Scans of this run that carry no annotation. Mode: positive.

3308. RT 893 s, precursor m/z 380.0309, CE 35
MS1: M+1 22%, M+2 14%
311.891 : 100

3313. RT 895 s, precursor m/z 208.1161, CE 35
89.111 : 8
90.068 : 8
133.037 : 15
134.151 : 20
138.167 : 45
145.189 : 17
151.106 : 32
152.129 : 45
162.075 : 27
166.937 : 100
176.043 : 19
180.035 : 20
185.006 : 35
190.150 : 56
191.085 : 12
192.008 : 27
193.023 : 26
194.058 : 14
196.022 : 10
199.794 : 28

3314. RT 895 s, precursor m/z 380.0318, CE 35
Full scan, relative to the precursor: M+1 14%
311.918 : 100

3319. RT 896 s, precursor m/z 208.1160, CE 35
89.100 : 12
133.074 : 10
134.164 : 24
138.092 : 66
146.157 : 9
149.116 : 23
151.134 : 29
152.193 : 49
162.087 : 39
164.075 : 10
166.999 : 100
176.004 : 32
180.091 : 17
184.955 : 47
187.136 : 13
190.208 : 53
191.159 : 21
192.064 : 52
193.037 : 34
194.016 : 15
199.027 : 28
200.025 : 15

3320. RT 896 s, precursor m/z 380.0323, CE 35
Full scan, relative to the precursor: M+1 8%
311.903 : 100

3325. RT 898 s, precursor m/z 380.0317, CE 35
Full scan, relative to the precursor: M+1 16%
311.892 : 100

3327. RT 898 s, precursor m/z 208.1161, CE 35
133.154 : 22
134.077 : 14
144.930 : 7
146.025 : 13
152.154 : 49
161.014 : 5
162.087 : 64
164.120 : 26
167.076 : 100
176.175 : 24
179.864 : 43
183.087 : 5
184.884 : 66
186.892 : 23
189.068 : 5
190.073 : 58
191.118 : 33
192.120 : 67
193.012 : 30
194.078 : 14
195.826 : 20
200.043 : 15

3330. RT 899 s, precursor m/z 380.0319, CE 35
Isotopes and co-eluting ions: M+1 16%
311.932 : 100

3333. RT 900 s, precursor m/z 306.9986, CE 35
130.150 : 5
261.143 : 6
265.862 : 100

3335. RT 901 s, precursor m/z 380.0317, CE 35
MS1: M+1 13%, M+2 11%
311.944 : 100

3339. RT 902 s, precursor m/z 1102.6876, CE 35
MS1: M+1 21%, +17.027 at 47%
485.344 : 16
486.275 : 16
487.364 : 4
505.358 : 4
514.283 : 5
607.417 : 6
608.276 : 8
647.437 : 23
648.332 : 23
665.232 : 75
666.259 : 100
860.347 : 4
891.469 : 9
892.380 : 8
893.382 : 18
971.549 : 12
989.459 : 8
1044.367 : 32
1083.775 : 7
1084.515 : 50

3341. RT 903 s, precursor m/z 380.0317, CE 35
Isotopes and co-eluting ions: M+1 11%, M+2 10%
311.913 : 100

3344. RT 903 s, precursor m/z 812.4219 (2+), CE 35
666.220 : 8
666.915 : 11
680.176 : 30
680.988 : 64
722.774 : 6
723.540 : 17
728.048 : 5
728.827 : 7
736.745 : 49
737.389 : 100
738.030 : 56
789.076 : 32
794.446 : 12
795.085 : 6
802.666 : 16
1067.440 : 6
1164.560 : 5
1165.572 : 16
1166.552 : 22
1167.497 : 8
1222.621 : 6
1223.666 : 10

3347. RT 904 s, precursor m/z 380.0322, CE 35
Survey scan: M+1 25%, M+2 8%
311.933 : 100

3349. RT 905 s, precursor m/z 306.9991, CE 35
130.145 : 7
261.091 : 6
265.891 : 100
289.124 : 6

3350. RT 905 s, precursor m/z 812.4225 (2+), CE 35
666.738 : 17
667.512 : 5
680.374 : 36
681.086 : 43
723.214 : 18
724.060 : 5
728.706 : 6
736.732 : 44
737.417 : 100
738.031 : 29
788.897 : 26
789.558 : 10
794.184 : 11
802.679 : 13
1066.500 : 6
1067.477 : 6
1164.552 : 7
1165.558 : 13
1166.574 : 19
1167.593 : 5
1222.503 : 6
1223.569 : 8

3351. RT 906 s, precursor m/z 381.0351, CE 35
312.023 : 39
312.982 : 100
334.984 : 4
363.039 : 4

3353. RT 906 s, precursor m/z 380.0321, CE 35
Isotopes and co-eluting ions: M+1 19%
311.935 : 100

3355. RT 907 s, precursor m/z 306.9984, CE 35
130.147 : 9
261.196 : 6
265.820 : 100

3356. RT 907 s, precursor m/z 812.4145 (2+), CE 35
666.205 : 5
667.088 : 11
680.214 : 18
680.992 : 46
722.809 : 4
723.568 : 12
728.594 : 6
737.168 : 100
738.007 : 34
788.887 : 18
789.727 : 9
793.769 : 4
794.498 : 10
802.686 : 8
1066.506 : 6
1067.483 : 5
1164.561 : 4
1165.581 : 12
1166.569 : 14
1167.525 : 4
1223.570 : 6

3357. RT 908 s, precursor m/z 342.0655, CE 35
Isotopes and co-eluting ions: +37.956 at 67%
148.149 : 4
166.131 : 26
190.169 : 6
194.077 : 5
222.151 : 7
236.081 : 18
238.130 : 19
268.091 : 100
274.091 : 10
296.029 : 52
300.042 : 5
301.084 : 8
323.936 : 16

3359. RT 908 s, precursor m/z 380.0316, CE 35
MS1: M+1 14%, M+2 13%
311.892 : 100

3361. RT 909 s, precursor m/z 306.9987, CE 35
130.156 : 7
265.885 : 100
283.345 : 6
289.137 : 4

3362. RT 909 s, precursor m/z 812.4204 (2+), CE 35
666.192 : 5
666.985 : 13
680.234 : 18
680.837 : 29
681.531 : 20
723.542 : 14
728.977 : 5
737.150 : 100
737.958 : 45
789.081 : 26
794.160 : 9
795.048 : 5
802.700 : 8
1067.395 : 6
1164.605 : 5
1165.579 : 10
1166.573 : 17
1167.609 : 5
1223.594 : 6

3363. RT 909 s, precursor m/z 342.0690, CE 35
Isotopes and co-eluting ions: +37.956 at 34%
105.024 : 4
166.051 : 28
177.081 : 6
190.198 : 5
194.114 : 5
222.173 : 11
236.110 : 17
238.042 : 16
268.074 : 100
274.159 : 11
296.043 : 52
300.002 : 6
301.043 : 7
323.246 : 7
324.108 : 16
325.977 : 8

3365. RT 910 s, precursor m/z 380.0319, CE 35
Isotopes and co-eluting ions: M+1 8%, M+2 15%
311.928 : 100

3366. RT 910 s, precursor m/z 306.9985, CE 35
265.893 : 100
283.259 : 5

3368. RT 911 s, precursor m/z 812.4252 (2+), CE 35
666.302 : 6
667.071 : 11
679.977 : 10
680.747 : 45
681.490 : 15
722.800 : 5
723.549 : 13
728.640 : 6
736.737 : 34
737.524 : 100
738.414 : 8
789.102 : 26
794.220 : 11
802.679 : 9
1066.468 : 5
1067.441 : 5
1164.517 : 5
1165.591 : 11
1166.554 : 13
1167.590 : 6
1222.551 : 4
1223.607 : 5

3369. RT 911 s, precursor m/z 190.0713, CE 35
130.089 : 26
143.915 : 6
145.093 : 6
149.013 : 4
169.097 : 100
171.936 : 42
174.990 : 19
177.845 : 19
181.027 : 5

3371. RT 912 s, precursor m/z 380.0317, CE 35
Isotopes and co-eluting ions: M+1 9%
311.938 : 100

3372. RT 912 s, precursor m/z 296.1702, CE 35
116.978 : 25
221.954 : 9
223.062 : 14
224.116 : 4
236.268 : 6
239.142 : 4
239.846 : 6
250.037 : 68
250.844 : 23
252.155 : 9
255.023 : 26
266.111 : 5
267.997 : 8
272.841 : 5
278.098 : 100
280.056 : 5
287.217 : 31
288.183 : 14

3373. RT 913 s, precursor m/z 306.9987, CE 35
130.168 : 7
248.912 : 5
260.991 : 4
265.860 : 100
283.727 : 4
288.996 : 9

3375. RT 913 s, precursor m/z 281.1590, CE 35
249.029 : 10
263.034 : 8
265.000 : 100
266.009 : 19

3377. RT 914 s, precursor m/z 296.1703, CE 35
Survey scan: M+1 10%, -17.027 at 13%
116.970 : 33
182.117 : 7
222.001 : 15
222.883 : 13
224.095 : 6
234.195 : 5
236.791 : 4
250.087 : 100
251.145 : 28
254.921 : 19
267.867 : 7
275.906 : 6
277.251 : 13
278.128 : 98
279.959 : 17
281.050 : 6
287.033 : 28
288.118 : 12

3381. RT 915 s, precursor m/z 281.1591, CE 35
249.081 : 8
263.051 : 12
264.977 : 100
266.006 : 20

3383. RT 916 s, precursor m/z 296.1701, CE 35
116.940 : 21
222.089 : 24
223.100 : 24
236.193 : 4
237.204 : 7
240.096 : 5
250.071 : 100
251.045 : 20
252.080 : 12
254.950 : 19
257.744 : 10
259.049 : 7
268.300 : 8
273.863 : 5
276.145 : 5
278.128 : 58
279.152 : 6
279.996 : 8
281.180 : 8
284.718 : 5
287.162 : 50
288.169 : 15

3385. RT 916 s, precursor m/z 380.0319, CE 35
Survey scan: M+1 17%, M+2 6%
311.913 : 100

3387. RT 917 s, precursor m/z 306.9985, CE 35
248.933 : 5
261.066 : 10
265.878 : 100
269.704 : 5
271.026 : 4
283.012 : 5
288.255 : 4
289.187 : 16

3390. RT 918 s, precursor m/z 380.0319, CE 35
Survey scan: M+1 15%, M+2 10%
310.039 : 6
311.228 : 28
311.986 : 100

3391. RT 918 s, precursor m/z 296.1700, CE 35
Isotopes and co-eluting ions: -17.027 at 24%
99.107 : 5
116.982 : 7
218.199 : 5
222.965 : 19
234.135 : 7
235.282 : 5
240.200 : 5
243.088 : 5
250.143 : 100
251.201 : 16
252.061 : 7
254.928 : 33
258.285 : 12
260.256 : 12
268.167 : 8
277.995 : 52
279.098 : 8
279.971 : 12
287.039 : 65
287.992 : 18

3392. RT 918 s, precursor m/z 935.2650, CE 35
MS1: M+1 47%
287.208 : 31
351.714 : 9
420.884 : 14
445.286 : 17
449.138 : 43
465.114 : 17
490.506 : 7
593.247 : 16
603.252 : 9
611.035 : 26
624.176 : 13
685.895 : 15
694.987 : 25
742.272 : 26
773.240 : 100
817.906 : 12
838.605 : 39
885.147 : 17
888.936 : 8
903.290 : 12
911.852 : 26
913.887 : 30

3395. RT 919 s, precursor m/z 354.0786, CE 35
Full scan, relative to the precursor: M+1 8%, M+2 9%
177.127 : 7
207.944 : 11
225.026 : 100
279.094 : 10

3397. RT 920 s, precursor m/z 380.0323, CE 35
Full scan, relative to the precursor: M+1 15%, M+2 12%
311.916 : 100

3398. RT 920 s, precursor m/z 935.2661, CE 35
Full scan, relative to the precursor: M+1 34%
285.319 : 17
287.208 : 11
302.887 : 14
353.244 : 35
449.377 : 16
465.043 : 11
562.475 : 9
570.340 : 19
611.035 : 61
615.598 : 10
627.203 : 29
789.478 : 21
803.274 : 9
805.098 : 8
837.023 : 21
838.304 : 100
838.966 : 23
839.573 : 12
889.820 : 32
893.808 : 10
903.477 : 36
912.304 : 16

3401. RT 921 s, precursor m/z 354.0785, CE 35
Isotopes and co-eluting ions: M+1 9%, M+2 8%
177.070 : 7
207.948 : 11
225.015 : 100
279.068 : 10

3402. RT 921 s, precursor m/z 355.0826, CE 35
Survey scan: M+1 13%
177.003 : 9
178.042 : 7
207.896 : 12
209.006 : 11
225.053 : 100
226.038 : 87
279.042 : 6
280.065 : 13

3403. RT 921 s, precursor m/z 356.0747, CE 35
130.143 : 5
177.045 : 6
179.114 : 5
208.070 : 5
209.121 : 6
210.087 : 12
225.066 : 43
226.106 : 55
227.049 : 100
280.053 : 7
281.121 : 12

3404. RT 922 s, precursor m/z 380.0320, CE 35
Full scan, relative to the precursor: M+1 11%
311.905 : 100

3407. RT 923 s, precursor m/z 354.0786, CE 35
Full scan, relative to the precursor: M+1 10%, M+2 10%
177.101 : 7
208.019 : 12
225.071 : 100
279.133 : 11

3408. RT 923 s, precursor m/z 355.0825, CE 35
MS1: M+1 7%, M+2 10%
177.068 : 9
178.113 : 5
207.945 : 12
208.939 : 10
225.066 : 100
226.042 : 87
279.047 : 7
280.049 : 13

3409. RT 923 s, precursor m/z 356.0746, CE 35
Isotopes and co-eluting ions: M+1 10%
130.145 : 5
177.042 : 6
209.058 : 5
209.936 : 12
225.072 : 35
226.048 : 46
227.011 : 100
279.976 : 6
281.035 : 12

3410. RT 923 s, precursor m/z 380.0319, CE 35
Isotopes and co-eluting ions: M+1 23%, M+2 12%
311.970 : 100

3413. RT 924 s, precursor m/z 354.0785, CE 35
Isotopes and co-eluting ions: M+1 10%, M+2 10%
177.117 : 6
207.921 : 11
225.034 : 100
279.094 : 10

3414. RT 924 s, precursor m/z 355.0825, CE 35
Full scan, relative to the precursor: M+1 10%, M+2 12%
130.074 : 5
177.083 : 8
178.177 : 6
207.914 : 11
209.050 : 10
225.001 : 100
225.980 : 86
279.016 : 5
280.130 : 12

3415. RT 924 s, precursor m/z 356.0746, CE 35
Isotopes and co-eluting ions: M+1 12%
130.128 : 5
177.085 : 6
179.115 : 4
207.977 : 4
210.001 : 12
225.016 : 31
226.045 : 36
227.010 : 100
280.113 : 5
281.137 : 10

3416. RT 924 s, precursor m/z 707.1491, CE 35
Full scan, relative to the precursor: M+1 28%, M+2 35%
225.063 : 9
354.096 : 100

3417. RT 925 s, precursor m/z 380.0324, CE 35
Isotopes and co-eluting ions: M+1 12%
311.931 : 100

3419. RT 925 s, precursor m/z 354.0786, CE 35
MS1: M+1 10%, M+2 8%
177.110 : 7
208.040 : 11
224.991 : 100
279.114 : 11

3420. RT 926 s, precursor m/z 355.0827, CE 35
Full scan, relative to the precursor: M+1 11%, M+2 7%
177.060 : 8
178.062 : 5
207.997 : 14
209.035 : 9
225.082 : 100
226.042 : 84
279.092 : 6
280.044 : 13

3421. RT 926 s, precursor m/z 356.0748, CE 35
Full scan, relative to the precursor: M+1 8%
177.066 : 5
179.066 : 4
209.106 : 5
209.967 : 11
225.001 : 28
226.123 : 41
227.028 : 100
280.136 : 5
281.114 : 11

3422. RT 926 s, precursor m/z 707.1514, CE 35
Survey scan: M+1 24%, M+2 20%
224.962 : 8
354.093 : 100

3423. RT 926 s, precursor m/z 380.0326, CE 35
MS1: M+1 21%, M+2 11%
311.926 : 100

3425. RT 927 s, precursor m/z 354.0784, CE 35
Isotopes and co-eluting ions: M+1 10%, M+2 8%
177.085 : 8
207.915 : 12
225.042 : 100
279.100 : 11

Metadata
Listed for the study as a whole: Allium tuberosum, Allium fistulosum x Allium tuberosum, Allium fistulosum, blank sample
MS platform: LTQ-FT (Thermo Fisher Scientific)
This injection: cultivar: Kinumidori; organism: Allium tuberosum; tissue: leaf
Study: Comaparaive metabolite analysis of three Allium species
